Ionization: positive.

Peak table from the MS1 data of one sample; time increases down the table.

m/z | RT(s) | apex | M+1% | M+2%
318.878 | 271 | 1.1e4 | - | -
280.099 | 271 | 9.0e3 | - | -
231.910 | 271 | 7.9e3 | - | -
273.955 | 271 | 5.2e3 | - | -
272.936 | 271 | 7.7e3 | - | -
239.969 | 271 | 7.5e3 | - | -
126.994 | 272 | 4.1e3 | - | -
239.966 | 272 | 7.5e3 | - | -
236.999 | 272 | 5.2e3 | - | -
353.229 | 272 | 6.3e3 | - | -
181.122 | 272 | 4.4e3 | - | -
369.195 | 272 | 3.9e3 | - | -
489.453 | 273 | 4.2e3 | - | -
557.220 | 274 | 8.6e3 | - | -
231.907 | 274 | 6.0e3 | - | -
126.991 | 274 | 4.3e3 | - | -
287.173 | 276 | 7.0e3 | - | -
377.228 | 276 | 1.1e4 | - | -
301.217 | 276 | 5.2e3 | - | -
393.197 | 277 | 7.8e3 | 17 | -
367.137 | 278 | 6.1e3 | - | -
250.177 | 279 | 1.2e4 | 15 | -
231.907 | 279 | 5.9e3 | - | -
141.982 | 279 | 4.3e3 | - | -
272.933 | 279 | 7.9e3 | - | -
239.969 | 280 | 7.6e3 | - | -
301.075 | 280 | 4.9e3 | - | -
279.092 | 280 | 1.1e4 | - | -
239.966 | 281 | 7.1e3 | - | -
232.927 | 281 | 6.7e3 | - | -
271.188 | 282 | 1.1e4 | - | -
344.213 | 283 | 3.8e3 | - | -
231.910 | 283 | 6.0e3 | - | -
223.063 | 283 | 5.3e3 | - | -
467.467 | 284 | 1.3e4 | 27 | -
223.066 | 284 | 5.3e3 | - | -
292.153 | 284 | 2.0e4 | 14 | -
583.256 | 284 | 3.9e3 | 39 | -
156.041 | 285 | 9.0e3 | - | -
231.907 | 285 | 5.9e3 | - | -
